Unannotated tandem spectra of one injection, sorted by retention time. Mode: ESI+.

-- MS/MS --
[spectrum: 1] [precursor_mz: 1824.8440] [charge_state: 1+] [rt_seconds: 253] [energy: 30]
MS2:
88.1122  100%,
89.1153  5%,
869.3735  4%,
870.3754  3%

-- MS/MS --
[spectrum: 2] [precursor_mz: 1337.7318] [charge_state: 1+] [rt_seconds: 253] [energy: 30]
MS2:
891.3544  100%,
304.2144  9%

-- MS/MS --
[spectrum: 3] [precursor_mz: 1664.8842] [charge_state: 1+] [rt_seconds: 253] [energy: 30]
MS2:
795.5179  100%,
457.2309  96%,
459.2534  94%,
796.5139  67%,
120.9661  62%,
304.2102  59%,
339.2897  59%,
337.2750  51%,
458.2357  25%,
710.4502  20%,
674.0739  17%,
1085.5709  17%,
460.2544  16%,
1027.0687  16%,
1165.2635  16%,
778.2684  15%,
203.2503  14%,
144.2395  14%,
74.8301  13%,
649.9149  12%

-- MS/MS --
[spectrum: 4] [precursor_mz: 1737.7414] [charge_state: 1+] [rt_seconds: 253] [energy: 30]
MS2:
119.0855  100%,
870.3760  72%,
869.3723  72%,
91.0542  39%,
226.9870  16%,
263.0830  10%,
751.2948  9%,
341.1307  9%,
120.0888  9%,
395.2371  8%,
223.0518  8%,
633.2148  7%,
539.1742  7%,
752.2968  6%,
83.0492  5%,
673.2504  5%,
555.1693  4%,
634.2209  4%,
674.2579  4%,
396.2406  3%,
792.3221  3%,
381.1619  3%,
791.3261  3%,
277.1591  3%

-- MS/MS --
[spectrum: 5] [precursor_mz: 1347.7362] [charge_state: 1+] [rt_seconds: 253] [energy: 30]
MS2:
891.3547  100%,
99.0349  3%

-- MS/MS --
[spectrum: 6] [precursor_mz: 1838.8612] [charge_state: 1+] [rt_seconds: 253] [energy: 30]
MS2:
102.1278  100%,
870.3680  11%,
869.3718  11%,
103.1310  6%,
119.0856  5%

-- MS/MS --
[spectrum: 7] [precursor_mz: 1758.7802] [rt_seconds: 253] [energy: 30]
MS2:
119.0856  100%,
871.3843  94%,
872.3727  58%,
870.3646  54%,
304.2216  47%,
91.0541  24%,
120.0884  17%,
869.3568  15%,
891.3390  13%,
1420.9547  13%,
241.0551  12%,
1382.5629  11%,
93.8161  11%,
1181.6155  11%,
1100.7188  11%,
263.0829  10%,
74.9902  9%

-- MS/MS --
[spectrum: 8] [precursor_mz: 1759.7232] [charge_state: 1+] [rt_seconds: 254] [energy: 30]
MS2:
892.3585  100%,
891.3544  98%,
304.2249  5%,
415.1428  4%,
99.0356  4%,
99.1469  3%

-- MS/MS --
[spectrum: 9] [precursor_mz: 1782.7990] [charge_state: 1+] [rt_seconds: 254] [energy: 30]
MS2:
119.0858  100%,
869.3772  77%,
870.3708  72%,
91.0544  31%,
304.2225  27%,
710.5054  10%,
304.1852  8%,
226.9865  7%,
1067.5345  6%,
1207.8430  6%,
88.8709  6%,
287.6922  6%,
79.7717  6%,
173.9049  6%,
174.8569  5%,
155.5382  5%

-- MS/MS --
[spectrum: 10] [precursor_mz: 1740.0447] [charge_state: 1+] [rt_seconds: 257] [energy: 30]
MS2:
283.0188  100%,
881.5140  86%,
621.4846  25%,
304.2140  20%,
286.9901  6%,
599.5077  5%,
1167.8248  4%,
1010.9992  4%,
313.2747  4%,
1086.4686  3%,
485.5511  3%,
1001.5756  3%,
713.3655  3%,
97.8952  3%,
108.0044  3%,
113.5860  3%,
408.9629  3%,
387.1826  3%

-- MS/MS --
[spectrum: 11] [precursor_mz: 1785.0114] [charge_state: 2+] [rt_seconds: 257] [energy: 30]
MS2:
286.9904  100%,
904.4969  30%,
1785.0011  29%,
903.4988  29%,
304.2100  19%,
305.0014  5%,
1938.1562  4%,
485.2011  4%,
422.2393  4%,
2963.0669  4%,
710.4159  4%,
3554.3083  4%,
503.0995  4%,
3427.2766  4%,
223.1363  4%,
2307.1499  4%,
635.6698  3%,
86.5713  3%,
146.4770  3%,
2301.9585  3%,
97.3335  3%,
174.8744  3%,
78.8941  3%

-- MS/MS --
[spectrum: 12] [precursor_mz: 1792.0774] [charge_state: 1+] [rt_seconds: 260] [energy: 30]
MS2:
283.0189  100%,
907.5294  40%,
908.5364  38%,
647.5014  14%,
648.5031  13%,
625.5186  7%,
284.0227  6%,
339.2891  6%,
304.2253  6%,
282.9831  3%

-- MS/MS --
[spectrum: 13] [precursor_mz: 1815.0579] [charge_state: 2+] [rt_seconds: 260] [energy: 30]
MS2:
286.9904  100%,
929.5134  55%,
930.5159  54%,
283.0186  14%,
907.5228  8%,
305.0003  7%,
287.9933  7%,
304.2298  4%,
485.2043  3%

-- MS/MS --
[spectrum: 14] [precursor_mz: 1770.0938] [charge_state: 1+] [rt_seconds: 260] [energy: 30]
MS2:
625.5181  100%,
626.5226  68%,
339.2902  43%,
81.0700  34%,
304.2089  30%,
95.0856  27%,
91.0543  26%,
93.0701  23%,
79.0544  22%,
119.0855  21%,
121.1012  19%,
105.0701  17%,
133.1016  17%,
340.2918  16%,
135.1171  15%,
83.0857  9%,
109.1014  8%,
713.6611  8%,
203.1796  8%,
97.1012  6%,
147.1174  5%,
1117.4987  5%,
107.0857  5%,
265.2535  5%,
123.1163  4%,
117.0705  4%,
403.7210  4%,
95.0497  4%,
300.4190  4%,
93.2688  4%,
85.7745  4%,
125.1461  4%,
212.5326  4%,
230.0383  4%,
157.1017  4%,
84.0122  4%

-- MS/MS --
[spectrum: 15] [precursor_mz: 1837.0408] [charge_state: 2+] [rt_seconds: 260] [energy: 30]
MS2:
286.9904  100%,
929.5124  29%,
930.5125  24%,
1837.0286  15%,
304.2232  9%,
305.0008  7%,
287.9925  4%,
287.0260  4%,
485.2010  3%

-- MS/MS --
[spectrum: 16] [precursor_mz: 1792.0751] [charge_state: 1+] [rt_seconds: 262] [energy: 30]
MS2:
283.0190  100%,
907.5290  38%,
908.5338  33%,
647.4994  18%,
304.2129  9%,
648.5058  9%,
625.5193  6%,
339.2896  4%,
203.0524  4%

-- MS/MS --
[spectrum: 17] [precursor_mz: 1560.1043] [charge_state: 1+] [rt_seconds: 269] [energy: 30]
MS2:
184.0734  100%,
780.5534  26%,
86.0964  15%,
304.2286  4%

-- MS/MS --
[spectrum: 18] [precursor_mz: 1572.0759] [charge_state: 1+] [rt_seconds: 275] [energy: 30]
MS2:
459.2480  100%,
339.2907  67%,
797.5255  53%,
120.9663  38%,
304.1978  27%,
304.2360  11%,
160.1209  6%,
845.8705  6%,
1517.9081  6%,
446.6897  6%,
394.8604  6%,
143.9443  6%,
76.4891  5%,
100.1755  5%,
100.9390  5%

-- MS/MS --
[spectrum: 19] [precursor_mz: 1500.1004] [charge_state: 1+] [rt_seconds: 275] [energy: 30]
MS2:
725.5580  100%,
542.4905  76%,
666.4827  63%,
146.9817  17%,
86.0964  17%,
304.2271  3%,
304.1877  3%,
80.6141  3%

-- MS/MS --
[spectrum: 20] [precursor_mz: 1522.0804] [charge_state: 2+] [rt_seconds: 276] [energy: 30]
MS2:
542.4902  100%,
666.4826  78%,
725.5566  70%,
1522.0825  26%,
86.0965  20%,
146.9819  19%,
304.2145  13%,
819.5154  13%,
184.0740  6%,
666.3617  4%,
711.7553  3%,
156.1351  3%,
1802.7963  3%

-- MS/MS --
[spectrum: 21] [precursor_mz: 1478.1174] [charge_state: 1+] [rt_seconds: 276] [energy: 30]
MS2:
184.0733  100%,
86.0963  7%,
703.5694  7%,
304.2248  6%

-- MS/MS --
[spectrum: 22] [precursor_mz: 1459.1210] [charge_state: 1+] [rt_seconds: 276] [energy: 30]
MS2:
184.0733  100%,
86.0965  10%,
756.5534  7%,
124.9998  5%,
703.5738  4%

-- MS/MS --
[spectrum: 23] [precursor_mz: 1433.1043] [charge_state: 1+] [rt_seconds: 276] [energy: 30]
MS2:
184.0734  100%,
86.0965  10%,
730.5378  8%,
703.5758  6%,
124.9999  5%,
1433.1046  4%

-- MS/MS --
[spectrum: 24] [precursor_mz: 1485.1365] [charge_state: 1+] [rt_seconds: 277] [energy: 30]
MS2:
184.0734  100%,
86.0965  10%,
782.5693  8%,
703.5751  6%,
124.9998  5%,
1485.1533  4%

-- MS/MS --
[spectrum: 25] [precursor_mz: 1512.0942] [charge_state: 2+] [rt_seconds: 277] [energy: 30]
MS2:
184.0735  100%,
1512.1006  13%,
756.5573  9%,
86.0965  6%,
304.2076  6%

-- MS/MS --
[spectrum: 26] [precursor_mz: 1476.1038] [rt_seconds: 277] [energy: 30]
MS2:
542.4906  100%,
725.5564  99%,
666.4846  92%,
726.5659  49%,
86.0964  42%,
543.4968  41%,
667.4819  39%,
146.9815  29%,
304.2160  27%,
184.0727  19%,
348.0428  7%,
668.4904  6%,
617.9027  6%,
236.2816  5%,
379.0090  5%,
283.9749  5%,
348.3505  5%,
383.1121  5%,
543.5784  5%,
381.9026  5%,
244.8823  5%,
522.9676  5%,
180.2054  4%,
85.9362  4%

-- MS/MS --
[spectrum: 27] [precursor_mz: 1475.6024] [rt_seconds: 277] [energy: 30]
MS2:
542.4905  100%,
725.5577  84%,
666.4826  78%,
86.0964  32%,
726.5609  29%,
543.4952  27%,
184.0733  26%,
146.9820  24%,
304.2098  20%,
667.4869  16%,
711.4177  5%,
819.5110  5%,
574.2873  4%,
1079.9452  4%,
269.7911  4%,
502.4930  4%,
420.4426  4%,
195.7910  4%

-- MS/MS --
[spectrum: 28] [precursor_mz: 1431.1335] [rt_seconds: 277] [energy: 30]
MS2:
543.4934  100%,
726.5603  100%,
727.5631  87%,
86.0965  59%,
667.4848  58%,
542.4893  57%,
668.4927  54%,
544.4973  50%,
184.0732  43%,
725.5563  42%,
666.4826  38%,
728.5656  36%,
146.9819  34%,
1431.1301  29%,
669.4908  21%,
304.1980  18%,
545.4979  16%,
711.3255  7%,
87.0996  6%,
198.0892  5%,
331.2027  5%,
1032.2418  5%,
490.3546  4%,
486.5157  4%,
177.1906  4%,
142.8999  4%,
410.0683  4%,
502.5034  4%

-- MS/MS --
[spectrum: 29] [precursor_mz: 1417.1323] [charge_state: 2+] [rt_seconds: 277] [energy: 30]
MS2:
184.0735  100%,
725.5565  24%,
542.4915  15%,
666.4833  14%,
86.0965  14%,
703.5753  8%,
1428.1097  5%,
726.5561  5%,
104.1071  5%,
667.4839  5%,
543.4929  5%,
198.0885  4%,
704.5792  4%,
304.2211  4%,
1407.1333  4%,
146.9821  4%

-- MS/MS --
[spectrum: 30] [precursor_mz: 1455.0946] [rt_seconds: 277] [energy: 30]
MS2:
725.5575  100%,
542.4913  73%,
666.4836  71%,
146.9818  30%,
86.0964  27%,
752.5205  25%,
569.4597  15%,
726.5605  14%,
184.0732  14%,
667.4830  11%,
304.2257  11%,
778.5294  9%,
543.4908  9%,
198.0895  8%,
693.4417  8%,
595.4723  4%,
104.1071  3%

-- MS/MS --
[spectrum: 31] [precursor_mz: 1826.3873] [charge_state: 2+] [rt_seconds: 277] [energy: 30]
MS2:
725.5580  100%,
666.4857  97%,
542.4908  87%,
726.5634  36%,
543.4956  31%,
667.4869  30%,
86.0967  23%,
304.2148  21%,
146.9820  14%,
184.0738  13%,
1428.1174  8%,
1429.1172  7%,
711.8251  5%,
280.6235  4%,
2957.8962  4%,
1707.6185  4%,
134.2071  4%,
312.4072  4%,
104.7680  4%,
446.0137  4%,
433.7013  4%,
74.9198  3%

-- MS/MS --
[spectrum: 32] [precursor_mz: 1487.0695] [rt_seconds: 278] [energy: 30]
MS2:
184.0734  100%,
86.0965  12%,
185.0773  9%,
124.9999  5%,
730.5424  4%,
757.5590  3%,
731.5456  3%,
756.5569  3%,
304.2194  3%

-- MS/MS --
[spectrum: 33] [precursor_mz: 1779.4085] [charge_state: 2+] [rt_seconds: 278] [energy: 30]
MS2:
725.5570  100%,
542.4902  86%,
666.4830  83%,
726.5609  38%,
667.4887  28%,
543.4938  28%,
1428.1224  28%,
86.0966  27%,
1429.1234  26%,
146.9818  19%,
1430.1107  8%,
198.0892  7%,
304.2010  5%,
502.4981  4%,
727.5563  4%

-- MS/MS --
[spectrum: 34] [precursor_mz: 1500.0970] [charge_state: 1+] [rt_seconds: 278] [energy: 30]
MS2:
725.5566  100%,
542.4911  69%,
666.4818  50%,
184.0736  31%,
86.0963  21%,
146.9819  20%,
304.2036  14%,
301.1191  4%,
164.9139  4%,
104.4530  3%,
238.3528  3%

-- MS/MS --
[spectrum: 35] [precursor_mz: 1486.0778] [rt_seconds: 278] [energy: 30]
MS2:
184.0734  100%,
86.0965  11%,
124.9997  5%,
542.4901  4%,
730.5360  4%,
185.0778  3%,
666.4830  3%,
725.5602  3%

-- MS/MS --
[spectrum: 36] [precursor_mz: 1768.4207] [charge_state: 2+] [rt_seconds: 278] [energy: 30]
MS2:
184.0735  100%,
542.4924  19%,
725.5587  17%,
86.0966  17%,
666.4814  17%,
703.5743  10%,
726.5642  9%,
543.4940  7%,
304.2019  7%,
185.0762  5%,
124.9997  5%,
1429.1112  5%,
667.4859  4%,
1407.1339  4%

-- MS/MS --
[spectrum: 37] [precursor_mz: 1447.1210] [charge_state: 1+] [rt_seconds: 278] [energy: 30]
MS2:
184.0733  100%,
86.0965  10%,
304.2129  7%,
745.5490  7%,
725.5511  7%,
703.5758  7%,
542.4932  6%,
744.5525  3%,
704.5751  3%

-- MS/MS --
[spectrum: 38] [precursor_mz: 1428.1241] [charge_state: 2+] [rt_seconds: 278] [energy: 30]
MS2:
725.5568  100%,
666.4830  74%,
542.4905  72%,
1428.1230  24%,
86.0965  18%,
146.9818  12%,
198.0890  3%

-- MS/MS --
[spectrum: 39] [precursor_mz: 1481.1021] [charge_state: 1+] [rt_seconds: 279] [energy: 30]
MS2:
542.4913  100%,
725.5576  99%,
666.4849  68%,
778.5370  59%,
146.9818  46%,
86.0965  42%,
595.4706  32%,
719.4618  21%,
1481.1129  18%,
184.0734  18%,
304.2175  11%,
198.0896  8%,
573.4898  4%

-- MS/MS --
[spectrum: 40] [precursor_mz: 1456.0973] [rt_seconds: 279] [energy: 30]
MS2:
542.4918  100%,
666.4818  81%,
725.5573  73%,
86.0965  67%,
146.9819  67%,
543.4932  67%,
726.5635  65%,
667.4852  53%,
184.0736  33%,
753.5194  22%,
569.4560  21%,
304.2193  20%,
570.4570  10%,
752.5205  9%,
778.5317  9%,
710.4244  8%,
779.5261  7%,
694.4532  7%,
198.0892  7%,
668.4886  7%,
682.2610  6%,
693.4359  6%,
667.6987  5%,
71.0730  5%,
414.1308  5%,
87.0997  4%,
332.2999  4%

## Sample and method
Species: Homo sapiens
Instrument: Thermo Q Exactive HF hybrid Orbitrap
Study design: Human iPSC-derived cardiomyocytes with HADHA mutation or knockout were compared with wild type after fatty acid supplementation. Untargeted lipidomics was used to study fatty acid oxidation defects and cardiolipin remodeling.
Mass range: highmz
Material: iPSC-derived cardiomyocytes
Method: reversed phase C18, positive mode
Treatment: fatty acid supplementation
Time: 6 days
Genotype: HADHA mutant
Data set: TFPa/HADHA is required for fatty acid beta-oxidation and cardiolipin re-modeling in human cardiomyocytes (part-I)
